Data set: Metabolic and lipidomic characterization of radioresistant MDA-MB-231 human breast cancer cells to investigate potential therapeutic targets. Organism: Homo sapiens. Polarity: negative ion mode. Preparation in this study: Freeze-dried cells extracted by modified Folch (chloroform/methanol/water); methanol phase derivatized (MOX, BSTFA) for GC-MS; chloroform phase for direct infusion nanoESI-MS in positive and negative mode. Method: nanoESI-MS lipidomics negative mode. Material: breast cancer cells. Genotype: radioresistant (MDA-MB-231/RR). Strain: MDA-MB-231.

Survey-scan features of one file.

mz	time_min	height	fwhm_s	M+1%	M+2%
566.4	0.03	8.7e3	1	-	-
559.0	0.03	7.0e3	6	-	-
616.2	0.03	7.4e3	1	-	-
563.3	0.03	1.8e4	2	-	-
586.0	0.03	8.1e3	1	-	-
808.1	0.04	7.7e3	2	-	-
583.9	0.04	8.5e3	3	-	-
585.9	0.04	1.0e4	3	-	-
565.3	0.05	1.2e4	1	-	-
760.1	0.05	8.6e3	4	-	-
582.9	0.05	7.2e3	4	-	-
785.7	0.05	1.5e4	3	-	-
537.2	0.05	1.4e4	2	-	-
564.4	0.06	1.1e4	1	-	-
566.4	0.06	7.3e3	1	-	-
787.5	0.06	1.3e4	16	-	-
562.8	0.07	1.7e4	2	-	-
760.2	0.08	8.8e3	3	-	-
887.6	0.08	7.5e3	5	-	-
785.9	0.08	1.5e4	4	-	-
808.1	0.08	7.6e3	3	-	-
564.6	0.08	1.4e4	12	-	-
885.7	0.08	1.2e4	3	-	-
608.7	0.08	7.5e3	8	-	-
587.3	0.08	8.3e3	1	-	-
564.4	0.09	1.3e4	2	-	-
562.3	0.09	7.4e3	1	-	-
535.3	0.10	9.7e3	4	-	-
534.7	0.10	7.0e3	2	-	-
808.2	0.10	7.7e3	2	-	-
786.9	0.11	8.8e3	3	-	-
748.6	0.11	8.2e3	5	59	-
561.1	0.11	7.7e3	6	-	-
807.2	0.11	7.0e3	3	-	-
788.6	0.11	1.6e4	4	-	-
747.6	0.11	8.8e3	7	-	-
786.2	0.12	1.7e4	8	-	-
885.6	0.12	1.2e4	3	62	-
586.9	0.12	1.0e4	11	-	-
747.7	0.12	9.9e3	4	-	-
616.1	0.12	7.0e3	5	-	-
562.5	0.12	1.1e4	2	-	-
887.7	0.12	7.4e3	2	-	-
594.2	0.12	1.1e4	10	-	-
610.4	0.12	7.7e3	3	-	-
789.4	0.12	7.1e3	7	-	-
565.1	0.13	1.4e4	7	-	-
584.9	0.13	1.6e4	8	-	-
563.8	0.13	9.1e3	3	-	-
564.4	0.14	1.2e4	4	-	-
562.0	0.14	8.4e3	6	-	-
606.9	0.14	7.4e3	11	-	-
785.7	0.14	1.2e4	2	-	-
536.5	0.14	7.8e3	2	-	-
594.3	0.15	1.0e4	1	-	-
565.9	0.15	7.8e3	4	50	-
718.6	0.15	7.2e3	6	-	-
885.6	0.15	1.2e4	6	58	-
566.2	0.16	8.9e3	9	-	-
537.0	0.16	1.4e4	5	-	-
559.0	0.16	7.7e3	7	-	-
582.6	0.16	7.5e3	10	-	-
565.2	0.16	1.4e4	3	-	-
611.9	0.16	7.0e3	4	-	-
565.5	0.17	1.1e4	1	-	-
536.6	0.17	9.3e3	1	-	-
747.6	0.17	8.4e3	2	-	-
584.8	0.18	1.8e4	24	-	-
785.7	0.18	1.1e4	2	-	-
562.3	0.18	1.1e4	7	-	-
807.7	0.18	8.5e3	5	-	-
534.8	0.18	7.4e3	4	-	-
610.2	0.18	7.6e3	5	-	-
616.1	0.18	7.6e3	9	-	-
788.4	0.19	1.6e4	4	-	-
537.3	0.19	1.2e4	1	-	-
760.2	0.19	1.0e4	7	-	-
562.5	0.19	1.4e4	2	-	-
808.2	0.19	8.3e3	3	-	-
748.6	0.19	8.1e3	4	-	-
747.6	0.19	9.3e3	2	-	-
583.9	0.19	8.9e3	4	-	-
535.1	0.20	1.1e4	10	-	-
587.2	0.20	8.0e3	2	-	-
558.9	0.20	7.6e3	8	-	-
887.6	0.20	7.2e3	4	-	-
586.1	0.20	9.0e3	7	-	-
564.0	0.21	1.4e4	8	-	-
566.4	0.21	7.3e3	1	-	-
563.0	0.21	2.0e4	7	-	-
564.7	0.21	1.0e4	2	-	-
561.4	0.21	7.9e3	25	-	-
594.3	0.22	1.2e4	1	-	-
885.7	0.22	1.2e4	1	-	-
586.7	0.22	1.1e4	19	-	-
565.8	0.22	7.0e3	2	55	-
785.2	0.22	8.5e3	4	-	-
788.5	0.22	1.4e4	3	-	-
558.9	0.22	8.4e3	5	-	-
585.8	0.22	9.5e3	11	-	-
